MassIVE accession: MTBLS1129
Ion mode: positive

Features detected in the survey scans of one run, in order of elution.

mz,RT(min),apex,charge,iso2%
770.425,3.83,8.1e4,1,-
655.080,3.83,5.9e4,3,-
973.598,3.83,3.1e4,2,-
656.731,3.83,2.6e4,3,-
508.320,3.83,2.5e4,1,-
496.069,3.83,1.8e4,-,-
497.307,3.83,1.5e4,-,-
976.076,3.83,1.1e4,2,-
649.404,3.83,8.9e3,3,-
575.362,3.83,8.8e3,-,-
502.817,3.84,1.0e4,-,-
998.089,3.84,9.0e3,2,-
498.558,3.84,6.3e3,-,-
669.753,3.84,5.2e4,3,-
995.612,3.84,2.8e4,2,-
506.824,3.84,2.5e4,2,-
507.076,3.84,2.4e4,-,-
671.405,3.84,2.2e4,3,-
508.060,3.84,1.6e4,2,-
502.567,3.84,1.0e4,2,-
664.079,3.84,7.6e3,3,-
504.056,3.84,6.1e3,1,-
503.807,3.84,6.0e3,2,-
507.578,3.84,5.6e3,-,-
684.431,3.85,4.7e4,3,-
740.474,3.85,4.7e4,-,-
518.081,3.85,2.8e4,-,-
517.832,3.85,2.5e4,2,-
519.319,3.85,1.8e4,-,-
519.069,3.85,1.8e4,2,-
686.082,3.85,1.7e4,3,-
513.825,3.85,1.1e4,-,-
513.574,3.85,1.0e4,2,-
678.753,3.85,7.3e3,3,-
518.583,3.85,6.4e3,-,-
514.813,3.85,5.6e3,2,-
520.565,3.86,5.7e3,-,-
576.931,3.86,6.4e4,-,-
756.945,3.86,2.9e4,-,-
158.118,3.86,2.0e4,1,-
530.326,3.86,2.0e4,1,-
578.115,3.86,1.9e4,-,-
418.208,3.86,1.1e4,2,-
716.938,3.86,1.0e4,-,-
482.310,3.86,9.6e3,1,-
818.420,3.86,9.1e3,1,-
500.321,3.86,8.4e3,1,-
693.429,3.86,5.5e3,3,-
772.425,3.87,1.0e5,1,8
576.810,3.87,9.5e4,1,-
386.711,3.87,9.3e4,2,-
735.966,3.87,7.8e4,-,-
320.671,3.87,6.7e4,2,-
558.603,3.87,6.1e4,1,-
716.730,3.87,5.9e4,1,-
736.603,3.87,5.5e4,-,-
735.233,3.87,5.4e4,-,-
741.476,3.87,4.8e4,-,-
699.107,3.87,3.9e4,1,-
577.942,3.87,3.5e4,-,-
529.088,3.87,3.1e4,-,-
528.838,3.87,2.8e4,2,-
737.959,3.87,2.5e4,-,-
699.773,3.87,2.3e4,-,-
409.713,3.87,2.3e4,2,-
522.575,3.87,2.2e4,-,-
739.839,3.87,2.1e4,-,-
530.076,3.87,2.0e4,2,-
738.281,3.87,1.8e4,-,-
739.961,3.87,1.6e4,-,-
700.756,3.87,1.5e4,3,-
558.787,3.87,1.2e4,-,-
702.439,3.87,1.2e4,-,-
524.832,3.87,1.2e4,-,-
524.583,3.87,1.0e4,2,-
701.424,3.87,9.8e3,-,-
529.591,3.87,7.1e3,-,-
525.818,3.87,5.5e3,2,-
772.420,3.87,9.8e4,1,8
713.781,3.88,4.1e4,3,-
540.096,3.88,4.0e4,2,-
539.844,3.88,3.8e4,-,-
541.082,3.88,2.4e4,2,-
715.432,3.88,1.8e4,3,-
535.839,3.88,1.2e4,-,-
535.588,3.88,1.2e4,2,-
536.826,3.88,7.0e3,2,-
541.835,3.88,6.6e3,-,-
537.077,3.88,5.6e3,-,-
542.835,3.88,6.3e3,-,-
551.103,3.89,5.5e4,-,-
550.853,3.89,4.8e4,2,-
728.456,3.89,4.8e4,3,-
552.342,3.89,3.3e4,-,-
552.090,3.89,3.1e4,2,-
730.107,3.89,2.0e4,3,-
546.846,3.89,1.6e4,-,-
551.603,3.89,1.5e4,-,-
546.594,3.89,1.4e4,2,-
552.843,3.89,9.8e3,-,-
548.083,3.89,7.3e3,-,-
547.833,3.89,7.0e3,2,-
553.586,3.89,1.1e4,-,-
553.336,3.89,1.1e4,-,-
722.780,3.89,5.3e3,3,-
562.110,3.90,7.0e4,-,-
561.858,3.90,6.2e4,2,-
743.132,3.90,5.1e4,3,-
563.348,3.90,4.1e4,-,-
563.095,3.90,3.9e4,2,-
744.784,3.90,2.0e4,3,-
557.851,3.90,1.9e4,-,-
562.610,3.90,1.8e4,-,-
557.600,3.90,1.6e4,2,-
750.448,3.90,1.3e4,-,-
563.848,3.90,1.1e4,-,-
558.838,3.90,7.5e3,-,-
737.788,3.90,6.1e3,-,-
549.338,3.90,5.7e3,-,-
770.427,3.90,1.8e4,1,-
578.838,3.90,5.3e3,-,-
573.115,3.91,8.5e4,-,-
572.865,3.91,7.1e4,2,-
574.354,3.91,6.8e4,1,-
574.103,3.91,4.8e4,2,-
759.458,3.91,3.6e4,3,-
573.617,3.91,2.3e4,-,-
568.859,3.91,2.3e4,-,-
568.607,3.91,1.7e4,2,-
574.854,3.91,1.4e4,-,-
570.095,3.91,9.7e3,-,-
569.847,3.91,8.1e3,2,-
559.092,3.91,7.3e3,-,-
704.457,3.91,1.0e5,1,-
757.807,3.91,5.1e4,3,-
542.366,3.91,2.2e4,1,-
758.810,3.91,1.6e4,-,-
561.382,3.91,1.1e4,-,-
589.600,3.91,7.8e3,2,-
589.847,3.91,6.9e3,-,-
686.445,3.91,6.7e3,-,-
583.871,3.92,9.9e4,2,-
726.437,3.92,7.1e4,1,-
585.360,3.92,6.5e4,1,-
585.108,3.92,5.9e4,2,-
584.623,3.92,3.3e4,-,-
585.860,3.92,1.9e4,2,-
158.028,3.92,1.5e4,-,-
546.363,3.92,1.2e4,-,-
581.105,3.92,1.1e4,1,-
580.852,3.92,9.8e3,2,-
600.853,3.92,7.9e3,2,-
580.366,3.92,5.6e3,-,-
772.483,3.93,5.6e4,3,-
774.133,3.93,2.9e4,3,-
579.864,3.93,2.7e4,-,-
600.604,3.93,8.2e3,2,-
110.008,3.93,7.8e3,-,-
596.367,3.93,9.0e4,-,-
787.156,3.93,7.2e4,3,-
596.117,3.93,6.8e4,2,-
595.628,3.93,4.3e4,-,-
788.810,3.93,3.1e4,3,-
590.620,3.93,2.5e4,2,-
596.867,3.93,2.5e4,-,-
579.612,3.93,1.7e4,2,-
591.858,3.93,1.1e4,2,-
611.858,3.93,8.3e3,2,-
710.408,3.93,7.9e3,1,-
790.465,3.93,7.9e3,3,-
582.356,3.93,7.4e3,-,-
794.467,3.93,5.6e3,-,-
781.820,3.93,5.5e3,3,-
775.796,3.93,5.4e3,3,-
143.996,3.94,4.7e4,-,-
590.873,3.94,3.4e4,-,-
592.109,3.94,1.2e4,1,-
591.371,3.94,1.0e4,-,-
611.612,3.94,9.6e3,2,-
760.581,3.94,7.2e3,-,-
598.848,3.94,7.1e3,-,-
598.598,3.94,6.2e3,2,-
582.608,3.94,6.1e3,-,-
279.092,3.94,6.1e3,-,-
607.374,3.94,9.9e4,1,-
801.835,3.94,8.3e4,3,-
607.123,3.94,8.0e4,2,-
606.635,3.94,5.2e4,-,-
601.876,3.94,4.0e4,-,-
803.486,3.94,3.9e4,3,-
601.625,3.94,3.1e4,2,-
607.875,3.94,3.1e4,2,-
738.438,3.94,2.5e4,1,-
603.117,3.94,1.4e4,-,-
602.864,3.94,1.3e4,2,-
602.380,3.94,1.2e4,-,-
489.301,3.94,9.4e3,-,-
489.505,3.94,9.4e3,-,-
489.705,3.94,6.7e3,-,-
758.571,3.94,6.1e3,-,-
